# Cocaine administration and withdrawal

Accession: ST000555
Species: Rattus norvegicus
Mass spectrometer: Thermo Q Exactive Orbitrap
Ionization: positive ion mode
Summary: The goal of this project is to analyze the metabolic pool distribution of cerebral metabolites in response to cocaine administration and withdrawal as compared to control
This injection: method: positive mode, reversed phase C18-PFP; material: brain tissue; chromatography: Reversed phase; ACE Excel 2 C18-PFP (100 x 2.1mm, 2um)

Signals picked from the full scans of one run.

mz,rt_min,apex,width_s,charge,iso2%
658.5,2.85,3.9e4,6,-,-
82.9,2.85,3.8e4,12,-,-
806.1,2.85,3.8e4,3,1,-
650.7,2.85,3.3e4,4,-,-
799.2,2.85,2.8e4,1,-,-
519.8,2.85,2.7e4,3,-,-
570.4,2.85,7.7e4,4,-,-
890.2,2.85,6.0e4,3,1,-
594.1,2.85,5.7e4,6,-,-
760.9,2.85,5.4e4,3,-,-
437.6,2.85,4.1e4,3,-,-
738.4,2.85,3.2e4,4,-,-
746.8,2.85,2.9e4,3,-,-
314.2,2.86,7.6e4,2,-,-
445.2,2.86,6.5e4,3,1,-
508.3,2.86,5.8e4,3,-,-
760.1,2.86,4.8e4,3,-,-
559.8,2.86,4.4e4,3,-,-
523.4,2.86,3.3e4,2,-,-
746.3,2.86,3.2e4,11,-,-
681.4,2.86,2.8e4,4,-,-
505.7,2.87,6.2e4,4,-,-
888.1,2.87,5.8e4,2,-,-
831.5,2.87,5.1e4,2,-,-
474.2,2.87,4.2e4,4,-,-
729.3,2.87,3.3e4,5,-,-
669.6,2.87,1.1e5,3,1,-
500.7,2.87,9.8e4,3,-,-
529.3,2.87,8.1e4,4,-,-
634.1,2.87,7.5e4,1,-,-
659.9,2.87,6.2e4,1,-,-
456.7,2.87,4.7e4,2,-,-
687.2,2.87,4.6e4,2,-,-
719.2,2.87,4.4e4,7,-,-
795.4,2.87,3.8e4,4,-,-
519.2,2.87,3.8e4,2,-,-
646.0,2.87,3.7e4,3,-,-
678.3,2.87,3.7e4,4,-,-
692.4,2.87,3.5e4,5,-,-
838.3,2.87,2.9e4,2,-,-
373.1,2.88,1.1e5,4,1,-
824.2,2.88,7.5e4,3,-,-
808.3,2.88,5.7e4,5,-,-
696.4,2.88,4.4e4,3,-,-
547.6,2.88,4.3e4,4,-,-
518.6,2.88,3.2e4,3,-,-
756.8,2.88,3.1e4,3,-,-
833.7,2.88,2.9e4,5,-,-
725.8,2.88,2.9e4,2,-,-
644.9,2.88,2.8e4,3,-,-
850.5,2.88,2.8e4,2,-,-
776.0,2.88,2.7e4,4,-,-
702.7,2.88,2.7e4,2,-,-
654.3,2.89,8.8e4,6,-,-
666.3,2.89,6.1e4,7,-,-
665.3,2.89,5.6e4,2,-,-
687.8,2.89,5.5e4,4,1,-
617.1,2.89,5.3e4,4,-,-
596.6,2.89,5.3e4,3,1,-
938.3,2.89,4.1e4,4,-,-
493.9,2.89,3.1e4,3,-,-
844.3,2.89,2.8e4,4,-,-
750.9,2.89,2.7e4,2,-,-
892.6,2.89,8.0e4,1,-,-
852.4,2.89,6.1e4,2,-,-
490.6,2.89,5.7e4,3,-,-
694.2,2.89,3.1e4,8,-,-
858.3,2.89,2.9e4,5,-,-
898.8,2.89,2.9e4,6,-,-
920.7,2.89,2.8e4,3,-,-
848.5,2.89,2.7e4,5,-,-
486.6,2.90,9.4e4,2,1,-
820.0,2.90,8.9e4,3,-,-
275.3,2.90,6.6e4,2,-,-
935.8,2.90,6.5e4,2,1,-
775.6,2.90,5.5e4,8,1,-
855.0,2.90,5.2e4,3,-,-
831.8,2.90,4.9e4,4,-,-
715.2,2.90,4.6e4,5,-,-
858.8,2.90,4.5e4,5,-,-
900.6,2.90,4.4e4,5,-,-
411.7,2.90,3.9e4,2,-,-
842.6,2.90,3.9e4,8,1,-
372.5,2.90,3.8e4,1,-,-
952.6,2.90,3.7e4,6,-,-
780.1,2.90,3.5e4,5,-,-
942.7,2.90,3.5e4,4,-,-
736.7,2.90,3.3e4,5,-,-
966.0,2.90,3.1e4,4,-,-
887.0,2.90,2.9e4,4,-,-
755.6,2.91,1.1e5,3,-,-
440.7,2.91,1.1e5,2,-,-
821.0,2.91,8.8e4,4,1,-
734.9,2.91,6.7e4,4,-,-
714.1,2.91,5.8e4,3,-,-
727.0,2.91,5.0e4,4,-,-
823.7,2.91,4.7e4,5,-,-
948.1,2.91,4.3e4,5,-,-
413.8,2.91,4.3e4,2,-,-
946.5,2.91,4.1e4,2,-,-
453.7,2.91,4.1e4,2,-,-
723.7,2.91,4.0e4,2,-,-
540.9,2.91,3.7e4,2,-,-
954.6,2.91,3.6e4,2,-,-
902.6,2.91,3.5e4,4,-,-
895.1,2.91,3.5e4,2,-,-
791.8,2.91,3.4e4,3,-,-
924.3,2.91,3.4e4,2,-,-
874.6,2.91,3.2e4,4,-,-
996.9,2.91,3.0e4,3,1,-
984.4,2.91,3.0e4,5,-,-
743.2,2.91,2.8e4,4,-,-
813.7,2.91,2.8e4,4,-,-
440.0,2.91,9.1e4,3,-,-
831.3,2.91,8.6e4,4,1,-
865.3,2.91,6.6e4,2,-,-
862.2,2.91,5.3e4,3,-,-
665.5,2.91,5.3e4,3,-,-
545.3,2.91,4.6e4,3,-,-
950.9,2.91,4.5e4,4,-,-
854.5,2.91,4.1e4,4,-,-
300.2,2.91,3.9e4,4,-,-
438.2,2.91,3.7e4,3,-,-
461.8,2.91,3.4e4,3,-,-
659.5,2.91,3.3e4,9,-,-
999.7,2.91,2.8e4,6,-,-
700.2,2.91,2.8e4,8,-,-
837.9,2.91,2.7e4,3,-,-
689.9,2.92,1.0e5,3,-,-
739.9,2.92,9.6e4,3,1,26
748.0,2.92,9.1e4,3,1,-
973.7,2.92,8.8e4,6,1,-
749.6,2.92,7.5e4,1,1,-
863.1,2.92,6.3e4,2,-,-
738.9,2.92,4.5e4,5,-,-
779.2,2.92,4.4e4,1,-,-
924.8,2.92,4.3e4,3,-,-
941.7,2.92,4.0e4,4,-,-
686.9,2.92,4.0e4,2,-,-
706.2,2.92,4.0e4,4,-,-
214.1,2.92,3.8e4,3,-,-
583.3,2.92,3.6e4,3,-,-
884.7,2.92,3.4e4,3,-,-
959.5,2.92,3.4e4,4,-,-
502.2,2.92,3.3e4,2,-,-
923.8,2.92,3.0e4,6,-,-
893.9,2.92,3.0e4,6,-,-
919.5,2.92,3.0e4,3,-,-
705.3,2.93,9.2e4,3,1,-
142.2,2.93,9.0e4,2,-,-
937.9,2.93,7.1e4,2,-,-
745.5,2.93,7.1e4,3,-,-
917.5,2.93,6.8e4,1,1,-
212.5,2.93,6.7e4,6,-,-
914.2,2.93,4.3e4,1,1,-
890.6,2.93,4.3e4,2,1,-
925.8,2.93,4.1e4,4,-,-
209.4,2.93,4.1e4,3,-,-
888.6,2.93,4.0e4,4,-,-
880.8,2.93,4.0e4,8,-,-
143.2,2.93,3.9e4,44,-,-
762.0,2.93,3.5e4,4,-,-
219.1,2.93,3.2e4,8,-,-
880.3,2.93,3.2e4,2,-,-
94.3,2.93,3.1e4,4,-,-
933.1,2.93,3.0e4,2,1,-
840.8,2.93,2.7e4,2,-,-
989.5,2.93,2.7e4,4,-,-
612.4,2.93,1.2e5,3,-,-
704.2,2.93,1.0e5,2,-,-
752.3,2.93,9.0e4,2,-,-
713.3,2.93,8.3e4,4,-,-
745.9,2.93,8.1e4,4,-,-
653.2,2.93,7.3e4,2,-,-
746.8,2.93,7.3e4,3,-,-
726.0,2.93,4.9e4,3,-,-
676.3,2.93,4.3e4,3,-,-
875.8,2.93,4.2e4,3,-,-
603.3,2.93,4.1e4,10,-,-
623.4,2.93,3.5e4,4,-,-
861.3,2.93,3.3e4,2,-,-
983.9,2.93,3.3e4,4,-,-
987.2,2.93,3.2e4,6,-,-
707.4,2.93,3.2e4,4,-,-
944.2,2.93,3.2e4,5,-,-
903.5,2.93,3.1e4,8,-,-
934.8,2.93,3.0e4,8,-,-
738.0,2.93,3.0e4,4,-,-
791.3,2.93,2.9e4,4,-,-
82.7,2.93,2.9e4,2,-,-
746.3,2.94,9.5e4,2,-,-
663.2,2.94,4.8e4,4,-,-
610.2,2.94,4.4e4,4,-,-
722.0,2.94,4.4e4,2,-,-
644.0,2.94,4.3e4,7,-,-
233.2,2.94,4.1e4,4,-,-
887.5,2.94,3.6e4,3,-,-
690.8,2.94,3.4e4,2,-,-
415.2,2.94,3.0e4,4,-,-
968.9,2.94,2.9e4,4,-,-
728.1,2.94,2.7e4,5,-,-
817.5,2.94,1.1e5,5,-,-
654.0,2.94,8.3e4,3,-,-
851.6,2.94,7.1e4,2,-,-
645.2,2.94,6.1e4,2,1,-
664.6,2.94,6.0e4,3,-,-
716.1,2.94,5.4e4,4,-,-
602.4,2.94,5.2e4,4,-,-
845.8,2.94,4.9e4,5,-,-
718.7,2.94,3.2e4,10,1,-
519.7,2.94,3.1e4,5,-,-
886.5,2.94,3.1e4,2,-,-
301.3,2.94,2.8e4,4,-,-
651.7,2.95,1.0e5,4,1,-
615.2,2.95,9.0e4,4,1,-
511.6,2.95,6.8e4,4,-,-
810.4,2.95,6.7e4,2,-,-
816.4,2.95,6.5e4,4,-,-
723.1,2.95,5.3e4,3,-,-
605.6,2.95,4.5e4,3,-,-
890.0,2.95,4.1e4,2,-,-
828.0,2.95,3.6e4,2,-,-
669.7,2.95,3.6e4,4,-,-
491.4,2.95,3.0e4,2,-,-
813.7,2.96,8.1e4,3,-,-
580.0,2.96,7.8e4,2,1,-
630.9,2.96,5.9e4,5,-,-
210.0,2.96,5.9e4,16,-,-
806.0,2.96,4.1e4,3,-,-
819.4,2.96,3.3e4,5,-,-
592.9,2.96,2.9e4,3,-,-
678.0,2.96,2.9e4,3,-,-
208.8,2.96,2.9e4,6,-,-
689.3,2.96,2.9e4,3,-,-
566.3,2.96,2.7e4,2,-,-
708.4,2.97,9.8e4,2,-,-
640.3,2.97,8.3e4,2,-,-
813.4,2.97,6.2e4,3,-,-
789.0,2.97,5.7e4,5,-,-
695.8,2.97,5.2e4,7,-,-
787.9,2.97,3.4e4,3,-,-
444.7,2.97,3.2e4,4,-,-
830.9,2.97,3.2e4,2,-,-
664.9,2.97,3.0e4,5,-,-
634.0,2.97,2.8e4,2,-,-
801.0,2.97,6.8e4,2,-,-
843.0,2.97,5.8e4,4,1,-
204.2,2.97,5.0e4,6,-,-
352.3,2.97,3.8e4,2,-,-
660.9,2.97,3.4e4,7,-,-
873.9,2.97,3.3e4,2,-,-
911.0,2.97,3.1e4,4,-,-
512.7,2.97,2.9e4,4,-,-
637.7,2.98,7.0e4,2,-,-
910.6,2.98,6.2e4,4,-,-
611.9,2.98,5.8e4,5,-,-
656.2,2.98,5.7e4,3,-,-
692.1,2.98,5.2e4,4,-,-
624.8,2.98,4.9e4,4,-,-
667.3,2.98,4.8e4,8,-,-
843.8,2.98,3.9e4,5,-,-
545.1,2.98,3.4e4,4,-,-
658.6,2.98,3.2e4,4,-,-
830.1,2.98,3.1e4,6,-,-
762.8,2.98,2.9e4,3,-,-
928.0,2.98,2.7e4,6,-,-
788.4,2.99,8.9e4,4,-,-
216.2,2.99,7.7e4,2,-,-
815.4,2.99,6.3e4,2,-,-
280.2,2.99,6.1e4,2,-,-
279.2,2.99,5.9e4,3,-,-
696.6,2.99,5.4e4,4,1,-
808.6,2.99,4.9e4,4,-,-
644.7,2.99,4.9e4,3,-,-
880.0,2.99,4.7e4,3,-,-
841.7,2.99,4.1e4,2,-,-
619.8,2.99,4.1e4,3,-,-
922.7,2.99,3.7e4,5,-,-
806.6,2.99,3.5e4,4,-,-
569.3,2.99,3.1e4,3,-,-
509.8,2.99,2.9e4,2,-,-
597.8,2.99,5.8e4,4,-,-
583.5,2.99,4.9e4,3,-,-
633.5,2.99,4.8e4,2,1,-
840.8,2.99,3.8e4,4,-,-
663.8,2.99,3.8e4,3,-,-
632.4,2.99,3.7e4,6,-,-
971.2,2.99,3.6e4,3,-,-
845.2,2.99,3.1e4,4,-,-
860.7,2.99,2.9e4,3,-,-
636.7,3.00,1.0e5,2,-,-
682.1,3.00,9.7e4,5,-,-
728.9,3.00,9.7e4,3,1,-
685.0,3.00,9.3e4,3,-,-
793.0,3.00,8.1e4,3,-,-
650.9,3.00,6.2e4,7,-,-
814.7,3.00,5.1e4,4,-,-
605.4,3.00,4.2e4,3,-,-
731.7,3.00,4.0e4,5,-,-
643.0,3.00,3.8e4,3,-,-
781.7,3.00,3.6e4,4,-,-
668.5,3.00,3.4e4,4,-,-
627.1,3.00,3.3e4,2,-,-
700.6,3.00,3.1e4,3,-,-
770.3,3.00,3.1e4,2,-,-
733.3,3.00,3.0e4,4,-,-
913.0,3.00,2.8e4,8,-,-
603.7,3.01,8.0e4,3,-,-
607.1,3.01,7.0e4,3,1,-
711.4,3.01,6.3e4,4,1,-
681.0,3.01,5.3e4,3,-,-
904.5,3.01,5.3e4,6,-,-
923.2,3.01,4.3e4,4,-,-
348.3,3.01,4.0e4,3,-,-
826.1,3.01,3.6e4,2,-,-
693.2,3.01,3.6e4,8,-,-
628.2,3.01,3.4e4,7,-,-
778.2,3.01,3.3e4,5,-,-
717.4,3.01,3.3e4,5,-,-
563.9,3.01,2.8e4,7,-,-
628.8,3.01,7.8e4,2,1,-
346.2,3.01,7.2e4,2,-,-
793.4,3.01,6.5e4,4,-,-
347.3,3.01,5.6e4,2,-,-
781.1,3.01,5.1e4,3,-,-
225.2,3.01,3.8e4,2,-,-
661.4,3.01,3.7e4,6,-,-
710.2,3.01,3.7e4,2,-,-
695.2,3.01,3.5e4,10,-,-
752.7,3.01,3.0e4,2,-,-
349.2,3.01,2.8e4,3,-,-
462.2,3.01,2.7e4,3,-,-
743.2,3.02,8.5e4,5,-,-
673.1,3.02,7.3e4,4,-,-
641.2,3.02,6.9e4,4,-,-
897.4,3.02,5.7e4,2,1,-
692.5,3.02,5.4e4,4,-,-
576.3,3.02,4.6e4,5,1,-
635.9,3.02,4.3e4,5,-,-
774.6,3.02,4.0e4,2,-,-
837.5,3.02,3.7e4,4,-,-
862.2,3.02,3.0e4,2,-,-
553.6,3.02,3.0e4,5,-,-
703.7,3.02,2.9e4,4,-,-
673.6,3.03,1.2e5,4,-,-
678.6,3.03,6.9e4,4,-,-
897.8,3.03,6.1e4,4,-,-
548.6,3.03,6.0e4,3,-,-
707.7,3.03,5.8e4,4,-,-
211.2,3.03,5.6e4,4,-,-
765.6,3.03,5.1e4,4,-,-
571.7,3.03,4.1e4,3,-,-
358.3,3.03,3.0e4,2,-,-
972.0,3.03,2.9e4,7,-,-
713.6,3.03,1.2e5,3,1,-
666.3,3.03,5.2e4,2,-,-
816.9,3.03,5.1e4,6,-,-
549.4,3.03,3.8e4,3,-,-
650.2,3.03,3.1e4,3,-,-
792.0,3.03,3.1e4,5,-,-
641.5,3.04,1.2e5,2,-,-
772.4,3.04,6.9e4,4,-,-
783.9,3.04,4.0e4,7,-,-
724.4,3.04,3.9e4,5,-,-
764.5,3.04,2.7e4,6,-,-
740.8,3.04,2.7e4,5,-,-
795.2,3.05,7.2e4,6,-,-
958.5,3.05,5.4e4,4,-,-
782.0,3.05,4.5e4,2,-,-
332.2,3.05,4.3e4,2,-,-
792.6,3.05,4.2e4,4,-,-
550.4,3.05,3.9e4,3,1,-
867.1,3.05,3.5e4,1,1,-
784.4,3.05,3.5e4,6,-,-
627.6,3.05,3.2e4,6,-,-
795.8,3.05,6.7e4,7,-,-
776.5,3.05,6.2e4,3,-,-
642.1,3.05,5.4e4,7,-,-
780.7,3.05,4.6e4,3,-,-
731.1,3.05,4.2e4,4,-,-
821.4,3.05,3.8e4,3,-,-
411.5,3.05,3.1e4,2,-,-
264.2,3.05,2.8e4,2,-,-
831.9,3.05,2.7e4,7,-,-
742.0,3.06,1.2e5,2,-,-
788.5,3.06,9.5e4,3,-,-
719.5,3.06,6.8e4,6,-,-
578.3,3.06,6.1e4,2,-,-
481.4,3.06,4.1e4,2,-,-
685.8,3.06,3.5e4,6,-,-
459.3,3.06,3.4e4,2,-,-
590.7,3.06,3.2e4,4,-,-
773.9,3.07,4.7e4,2,-,-
579.1,3.07,4.3e4,2,-,-
675.5,3.07,4.0e4,1,-,-
593.6,3.07,3.4e4,3,-,-
747.3,3.07,2.7e4,7,-,-
608.8,3.07,8.0e4,3,-,-
777.9,3.07,5.8e4,5,1,-
621.4,3.07,5.4e4,2,-,-
